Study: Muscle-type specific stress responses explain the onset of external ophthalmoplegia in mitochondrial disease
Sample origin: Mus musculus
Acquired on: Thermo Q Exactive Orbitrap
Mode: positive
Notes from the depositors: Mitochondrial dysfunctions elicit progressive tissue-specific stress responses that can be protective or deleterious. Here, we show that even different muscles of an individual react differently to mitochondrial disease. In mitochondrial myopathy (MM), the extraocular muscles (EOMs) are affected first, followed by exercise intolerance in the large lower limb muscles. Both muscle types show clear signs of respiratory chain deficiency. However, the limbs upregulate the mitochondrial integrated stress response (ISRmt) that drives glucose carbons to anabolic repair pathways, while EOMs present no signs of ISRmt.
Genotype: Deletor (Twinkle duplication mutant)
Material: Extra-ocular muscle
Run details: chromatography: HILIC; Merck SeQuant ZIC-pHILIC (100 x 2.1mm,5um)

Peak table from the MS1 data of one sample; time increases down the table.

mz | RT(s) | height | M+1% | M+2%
306.243 | 133 | 5.3e5 | - | -
414.321 | 133 | 5.2e5 | - | -
468.389 | 133 | 4.3e5 | - | -
335.294 | 133 | 4.1e5 | - | -
394.317 | 133 | 3.9e5 | - | -
462.358 | 133 | 3.9e5 | - | -
367.284 | 133 | 3.7e5 | - | -
309.242 | 134 | 2.1e6 | 25 | -
315.253 | 134 | 2.0e6 | 19 | -
460.254 | 134 | 1.2e6 | - | -
462.342 | 134 | 1.2e6 | 36 | -
344.243 | 134 | 1.0e6 | - | -
381.202 | 134 | 9.4e5 | - | -
323.258 | 134 | 8.9e5 | - | -
446.348 | 134 | 8.4e5 | 41 | -
391.284 | 134 | 8.4e5 | - | -
339.289 | 134 | 7.3e5 | - | -
399.250 | 134 | 7.2e5 | - | -
246.152 | 134 | 6.6e5 | - | -
408.279 | 134 | 6.4e5 | - | -
341.232 | 134 | 6.1e5 | - | -
235.206 | 134 | 5.7e5 | - | -
427.305 | 134 | 5.4e5 | - | -
486.293 | 134 | 5.3e5 | - | -
356.235 | 134 | 5.2e5 | - | -
502.373 | 134 | 5.1e5 | - | -
460.327 | 134 | 4.9e5 | - | -
327.217 | 134 | 4.9e5 | - | -
424.363 | 134 | 4.8e5 | - | -
291.195 | 134 | 4.8e5 | - | -
225.221 | 134 | 4.6e5 | - | -
284.267 | 134 | 4.0e5 | - | -
254.256 | 134 | 4.0e5 | - | -
487.295 | 134 | 4.0e5 | - | -
400.306 | 134 | 3.4e5 | - | -
381.299 | 134 | 3.3e5 | - | -
388.269 | 134 | 3.0e5 | - | -
356.315 | 134 | 2.8e5 | - | -
334.310 | 135 | 1.5e6 | - | -
285.242 | 135 | 1.4e6 | - | -
384.772 | 135 | 1.3e6 | - | -
299.222 | 135 | 1.2e6 | - | -
309.206 | 135 | 1.2e6 | - | -
360.310 | 135 | 1.1e6 | - | -
394.353 | 135 | 8.8e5 | - | -
482.405 | 135 | 8.4e5 | - | -
396.259 | 135 | 6.8e5 | - | -
326.306 | 135 | 6.6e5 | - | -
526.431 | 135 | 5.9e5 | - | -
374.289 | 135 | 5.8e5 | - | -
353.269 | 135 | 5.0e5 | - | -
380.183 | 135 | 4.8e5 | - | -
364.248 | 135 | 4.6e5 | - | -
416.300 | 135 | 4.6e5 | - | -
410.276 | 135 | 4.5e5 | - | -
371.279 | 135 | 4.3e5 | - | -
367.377 | 135 | 4.3e5 | - | -
498.320 | 135 | 4.2e5 | - | -
335.222 | 135 | 4.0e5 | - | -
270.214 | 135 | 3.9e5 | - | -
440.300 | 135 | 3.3e5 | - | -
623.349 | 135 | 3.2e5 | - | -
55.812 | 135 | 3.0e5 | - | -
328.321 | 135 | 2.9e5 | - | -
317.269 | 136 | 1.8e6 | - | -
346.295 | 136 | 1.8e6 | 22 | -
311.222 | 136 | 1.6e6 | - | -
271.190 | 136 | 1.4e6 | - | -
293.211 | 136 | 1.3e6 | - | -
420.332 | 136 | 1.2e6 | - | -
243.195 | 136 | 9.4e5 | - | -
331.248 | 136 | 9.1e5 | - | -
75.074 | 136 | 9.1e5 | - | -
257.211 | 136 | 8.4e5 | - | -
444.332 | 136 | 7.9e5 | - | -
289.257 | 136 | 7.1e5 | - | -
703.707 | 136 | 6.7e5 | 53 | -
297.206 | 136 | 5.8e5 | - | -
374.254 | 136 | 5.6e5 | - | -
376.305 | 136 | 5.1e5 | - | -
347.279 | 136 | 5.1e5 | - | -
311.295 | 136 | 5.1e5 | - | -
510.318 | 136 | 5.0e5 | - | -
388.297 | 136 | 4.7e5 | - | -
339.253 | 136 | 4.5e5 | - | -
274.238 | 136 | 4.2e5 | - | -
278.220 | 136 | 4.0e5 | - | -
75.185 | 136 | 4.0e5 | - | -
83.085 | 136 | 3.8e5 | - | -
570.283 | 136 | 3.5e5 | - | -
327.253 | 137 | 1.9e6 | 18 | -
283.263 | 137 | 1.7e6 | - | -
362.291 | 137 | 1.5e6 | - | -
332.279 | 137 | 1.4e6 | - | -
316.248 | 137 | 1.4e6 | - | -
345.264 | 137 | 1.3e6 | - | -
360.275 | 137 | 1.1e6 | - | -
450.379 | 137 | 1.1e6 | 35 | -
300.217 | 137 | 9.3e5 | - | -
346.258 | 137 | 8.9e5 | - | -
251.200 | 137 | 8.7e5 | - | -
388.306 | 137 | 8.3e5 | - | -
325.139 | 137 | 8.3e5 | - | -
372.274 | 137 | 8.0e5 | - | -
526.313 | 137 | 7.7e5 | - | -
343.248 | 137 | 7.4e5 | - | -
370.331 | 137 | 6.8e5 | - | -
332.243 | 137 | 6.3e5 | - | -
412.291 | 137 | 5.7e5 | - | -
368.316 | 137 | 5.5e5 | - | -
380.337 | 137 | 5.3e5 | - | -
309.279 | 137 | 5.1e5 | - | -
334.295 | 137 | 5.1e5 | - | -
291.200 | 137 | 5.0e5 | - | -
295.191 | 137 | 4.9e5 | - | -
377.345 | 137 | 4.9e5 | - | -
303.217 | 137 | 3.9e5 | - | -
376.233 | 137 | 3.8e5 | - | -
461.258 | 137 | 3.6e5 | - | -
356.279 | 137 | 3.5e5 | - | -
366.204 | 137 | 3.4e5 | - | -
432.238 | 137 | 2.6e5 | - | -
358.259 | 138 | 1.2e6 | - | -
392.337 | 138 | 9.2e5 | - | -
339.208 | 138 | 8.6e5 | - | -
328.248 | 138 | 8.6e5 | - | -
304.248 | 138 | 7.9e5 | - | -
385.274 | 138 | 6.8e5 | - | -
267.232 | 138 | 6.8e5 | - | -
324.290 | 138 | 6.7e5 | - | -
324.225 | 138 | 6.1e5 | - | -
340.248 | 138 | 5.6e5 | - | -
301.237 | 138 | 5.6e5 | - | -
265.216 | 138 | 5.5e5 | - | -
307.263 | 138 | 4.4e5 | - | -
482.324 | 138 | 4.2e5 | - | -
57.069 | 138 | 3.8e5 | - | -
325.237 | 140 | 1.9e6 | - | -
257.175 | 140 | 1.8e6 | - | -
283.227 | 140 | 1.6e6 | - | -
286.238 | 140 | 1.5e6 | - | -
227.201 | 140 | 1.4e6 | - | -
338.217 | 140 | 1.3e6 | 36 | 31
253.180 | 140 | 1.2e6 | - | -
277.216 | 140 | 1.2e6 | - | -
302.269 | 140 | 1.0e6 | - | -
308.295 | 140 | 1.0e6 | - | -
673.660 | 140 | 1.0e6 | 42 | -
295.263 | 140 | 9.2e5 | - | -
330.228 | 140 | 7.7e5 | - | -
331.204 | 140 | 7.7e5 | - | -
370.259 | 140 | 7.6e5 | - | -
342.264 | 140 | 7.6e5 | - | -
321.206 | 140 | 6.6e5 | - | -
308.280 | 140 | 6.1e5 | - | -
249.185 | 140 | 5.9e5 | - | -
446.238 | 140 | 5.3e5 | - | -
285.170 | 140 | 5.0e5 | - | -
329.232 | 140 | 5.0e5 | - | -
324.202 | 140 | 4.9e5 | - | -
404.264 | 140 | 4.5e5 | - | -
414.285 | 140 | 4.4e5 | - | -
292.227 | 140 | 4.4e5 | - | -
325.201 | 140 | 4.4e5 | - | -
263.201 | 140 | 4.3e5 | - | -
279.196 | 140 | 4.3e5 | - | -
348.238 | 140 | 4.3e5 | - | -
299.186 | 140 | 4.1e5 | - | -
327.337 | 140 | 3.7e5 | - | -
307.227 | 141 | 2.0e6 | 19 | -
255.195 | 141 | 2.0e6 | - | -
280.264 | 141 | 2.0e6 | - | -
354.249 | 141 | 1.7e6 | - | -
296.259 | 141 | 1.7e6 | - | -
282.279 | 141 | 1.7e6 | 23 | -
334.251 | 141 | 1.6e6 | 26 | 33
393.313 | 141 | 1.5e6 | - | -
362.281 | 141 | 1.5e6 | - | -
272.186 | 141 | 1.4e6 | - | -
272.222 | 141 | 1.4e6 | - | -
368.264 | 141 | 1.4e6 | - | -
288.217 | 141 | 1.3e6 | - | -
357.300 | 141 | 1.2e6 | - | -
375.311 | 141 | 1.2e6 | - | -
273.225 | 141 | 1.1e6 | - | -
223.169 | 141 | 1.1e6 | - | -
311.314 | 141 | 1.1e6 | - | -
373.351 | 141 | 1.1e6 | - | -
328.285 | 141 | 1.1e6 | - | -
241.216 | 141 | 1.1e6 | - | -
269.175 | 141 | 1.0e6 | - | -
273.170 | 141 | 9.9e5 | - | -
298.274 | 141 | 9.9e5 | - | -
300.253 | 141 | 8.6e5 | - | -
350.326 | 141 | 8.4e5 | - | -
269.247 | 141 | 8.2e5 | - | -
280.176 | 141 | 8.2e5 | - | -
524.299 | 141 | 8.0e5 | - | -
332.288 | 141 | 8.0e5 | - | -
239.201 | 141 | 7.7e5 | - | -
286.201 | 141 | 7.1e5 | - | -
318.228 | 141 | 6.8e5 | - | -
320.207 | 141 | 6.7e5 | - | -
364.278 | 141 | 6.6e5 | - | -
353.233 | 141 | 6.6e5 | - | -
308.222 | 141 | 6.4e5 | - | -
344.222 | 141 | 6.0e5 | - | -
286.274 | 141 | 5.9e5 | - | -
376.269 | 141 | 5.9e5 | - | -
338.363 | 141 | 5.9e5 | - | -
442.338 | 141 | 5.7e5 | - | -
293.248 | 141 | 5.7e5 | - | -
318.264 | 141 | 5.6e5 | - | -
422.348 | 141 | 5.4e5 | - | -
343.133 | 141 | 5.4e5 | - | -
350.305 | 141 | 5.3e5 | - | -
337.201 | 141 | 5.2e5 | - | -
342.228 | 141 | 5.2e5 | - | -
214.152 | 141 | 5.0e5 | - | -
281.175 | 141 | 4.9e5 | - | -
307.190 | 141 | 4.7e5 | - | -
337.237 | 141 | 4.5e5 | - | -
312.253 | 141 | 4.4e5 | - | -
311.185 | 141 | 4.3e5 | - | -
57.070 | 141 | 4.2e5 | - | -
314.232 | 141 | 4.2e5 | - | -
445.316 | 141 | 4.2e5 | - | -
173.133 | 141 | 3.9e5 | - | -
404.228 | 141 | 3.9e5 | - | -
149.133 | 141 | 3.6e5 | - | -
372.238 | 141 | 3.5e5 | - | -
356.243 | 141 | 3.0e5 | - | -
272.258 | 142 | 1.8e6 | - | -
384.296 | 142 | 1.4e6 | - | -
239.164 | 142 | 1.4e6 | - | -
255.232 | 142 | 1.2e6 | - | -
283.190 | 142 | 8.8e5 | - | -
318.217 | 142 | 8.0e5 | - | -
300.290 | 142 | 7.7e5 | - | -
306.191 | 142 | 7.3e5 | - | -
319.299 | 142 | 6.4e5 | - | -
163.112 | 142 | 5.9e5 | - | -
289.237 | 142 | 5.9e5 | - | -
331.304 | 142 | 5.9e5 | - | -
265.253 | 142 | 5.9e5 | - | -
332.207 | 142 | 5.8e5 | - | -
320.222 | 142 | 5.5e5 | - | -
273.206 | 142 | 4.6e5 | - | -
191.143 | 142 | 4.2e5 | - | -
334.222 | 142 | 3.6e5 | - | -
283.154 | 142 | 3.4e5 | - | -
306.300 | 142 | 3.4e5 | - | -
364.306 | 142 | 3.0e5 | - | -
219.174 | 143 | 1.5e6 | - | -
280.104 | 143 | 9.0e5 | - | -
304.212 | 143 | 8.4e5 | - | -
276.217 | 143 | 7.8e5 | - | -
287.222 | 143 | 7.7e5 | - | -
279.160 | 143 | 6.6e5 | - | -
287.109 | 143 | 6.5e5 | - | -
619.614 | 143 | 5.6e5 | - | -
321.242 | 143 | 5.5e5 | - | -
237.149 | 143 | 5.4e5 | - | -
265.180 | 143 | 5.3e5 | - | -
353.353 | 143 | 5.2e5 | - | -
342.300 | 143 | 5.0e5 | - | -
326.233 | 143 | 4.2e5 | - | -
149.023 | 143 | 4.0e5 | - | -
275.200 | 143 | 3.8e5 | - | -
360.238 | 144 | 2.1e6 | - | -
276.181 | 144 | 2.0e6 | - | -
279.180 | 144 | 1.7e6 | - | -
258.207 | 144 | 1.5e6 | - | -
255.159 | 144 | 1.5e6 | - | -
244.227 | 144 | 1.5e6 | - | -
293.197 | 144 | 1.4e6 | - | -
526.293 | 144 | 1.4e6 | 34 | -
348.202 | 144 | 1.2e6 | - | -
300.701 | 144 | 9.9e5 | - | -
225.185 | 144 | 9.5e5 | - | -
294.243 | 144 | 8.5e5 | - | -
259.210 | 144 | 5.4e5 | - | -
362.254 | 144 | 5.2e5 | - | -
221.154 | 144 | 5.1e5 | - | -
256.227 | 144 | 4.8e5 | - | -
316.193 | 144 | 3.2e5 | - | -
55.054 | 144 | 3.0e5 | - | -
225.149 | 145 | 1.9e6 | - | -
209.154 | 145 | 1.7e6 | - | -
278.248 | 145 | 1.4e6 | - | -
252.181 | 145 | 1.2e6 | - | -
259.154 | 145 | 1.0e6 | - | -
237.185 | 145 | 1.0e6 | - | -
262.165 | 145 | 1.0e6 | - | -
301.165 | 145 | 6.5e5 | - | -
259.190 | 145 | 6.4e5 | - | -
271.154 | 145 | 5.5e5 | - | -
191.107 | 145 | 4.4e5 | - | -
267.159 | 147 | 1.1e6 | - | -
239.128 | 147 | 1.1e6 | - | -
215.164 | 147 | 1.0e6 | - | -
301.249 | 147 | 6.2e5 | - | -
480.353 | 147 | 6.0e5 | - | -
357.215 | 147 | 5.4e5 | - | -
390.249 | 147 | 5.2e5 | - | -
305.211 | 147 | 4.9e5 | - | -
300.181 | 147 | 4.8e5 | - | -
233.190 | 147 | 4.5e5 | - | -
278.160 | 147 | 4.4e5 | - | -
254.211 | 147 | 3.6e5 | - | -
230.212 | 148 | 2.1e6 | - | -
211.169 | 148 | 2.1e6 | - | -
260.186 | 148 | 2.0e6 | - | -
195.138 | 148 | 1.9e6 | - | -
241.143 | 148 | 1.8e6 | - | -
318.191 | 148 | 1.5e6 | - | -
183.138 | 148 | 1.5e6 | - | -
201.149 | 148 | 1.5e6 | - | -
258.170 | 148 | 1.4e6 | - | -
197.154 | 148 | 1.4e6 | - | -
244.155 | 148 | 1.1e6 | - | -
213.185 | 148 | 1.0e6 | - | -
265.196 | 148 | 1.0e6 | - | -
340.233 | 148 | 8.9e5 | - | -
101.060 | 148 | 8.6e5 | - | -
231.123 | 148 | 8.4e5 | - | -
288.181 | 148 | 8.3e5 | - | -
555.364 | 148 | 7.6e5 | - | -
135.117 | 148 | 6.8e5 | - | -
209.117 | 148 | 6.4e5 | - | -
247.154 | 148 | 6.4e5 | - | -
251.164 | 148 | 6.0e5 | - | -
418.280 | 148 | 5.4e5 | - | -
242.211 | 148 | 5.4e5 | - | -
256.154 | 148 | 5.0e5 | - | -
277.165 | 148 | 5.0e5 | - | -
301.202 | 148 | 4.9e5 | - | -
338.233 | 148 | 4.9e5 | - | -
219.123 | 148 | 4.9e5 | - | -
177.127 | 148 | 4.4e5 | - | -
502.293 | 148 | 4.3e5 | - | -
161.132 | 148 | 4.0e5 | - | -
137.133 | 148 | 3.9e5 | - | -
263.149 | 148 | 3.8e5 | - | -
266.175 | 148 | 3.6e5 | - | -
329.153 | 148 | 3.5e5 | - | -
278.152 | 149 | 2.1e6 | - | -
227.128 | 149 | 1.7e6 | - | -
207.159 | 149 | 1.3e6 | - | -
366.212 | 149 | 1.2e6 | - | -
233.138 | 149 | 1.0e6 | - | -
229.180 | 149 | 1.0e6 | - | -
290.160 | 149 | 6.4e5 | - | -
464.314 | 149 | 6.3e5 | - | -
306.206 | 149 | 5.9e5 | - | -
235.169 | 149 | 5.6e5 | - | -
266.196 | 149 | 4.9e5 | - | -
332.170 | 149 | 4.7e5 | - | -
179.143 | 149 | 4.6e5 | - | -
350.217 | 149 | 4.4e5 | - | -
296.186 | 149 | 4.0e5 | - | -
284.186 | 149 | 3.8e5 | - | -
238.165 | 150 | 1.7e6 | - | -
294.191 | 150 | 8.5e5 | - | -
608.385 | 150 | 7.9e5 | - | -
520.275 | 150 | 7.4e5 | - | -
304.285 | 150 | 7.2e5 | - | -
249.170 | 150 | 7.0e5 | - | -
224.186 | 150 | 6.6e5 | - | -
568.340 | 150 | 6.1e5 | - | -
231.159 | 150 | 6.1e5 | - | -
175.147 | 150 | 6.0e5 | - | -
207.138 | 150 | 5.5e5 | - | -
253.143 | 150 | 5.5e5 | - | -
223.133 | 150 | 5.4e5 | - | -
352.223 | 150 | 4.4e5 | - | -
478.293 | 150 | 4.3e5 | - | -
652.411 | 150 | 4.2e5 | - | -
249.148 | 151 | 1.6e6 | 26 | -
248.149 | 151 | 1.6e6 | - | -
230.139 | 151 | 1.5e6 | - | -
520.333 | 151 | 1.3e6 | - | -
217.162 | 151 | 1.1e6 | - | -
564.359 | 151 | 1.0e6 | - | -
304.175 | 151 | 9.3e5 | - | -
325.249 | 151 | 9.2e5 | - | -
252.159 | 151 | 9.0e5 | - | -
269.194 | 151 | 9.0e5 | - | -
192.115 | 151 | 8.6e5 | - | -
245.138 | 151 | 7.8e5 | - | -
282.191 | 151 | 7.2e5 | - | -
245.186 | 151 | 5.8e5 | - | -
147.117 | 151 | 4.8e5 | - | -
349.186 | 151 | 4.3e5 | - | -
163.075 | 151 | 4.0e5 | - | -
268.212 | 152 | 2.0e6 | - | -
318.300 | 152 | 1.4e6 | - | -
214.180 | 152 | 1.2e6 | - | -
274.165 | 152 | 1.0e6 | - | -
204.160 | 152 | 8.3e5 | - | -
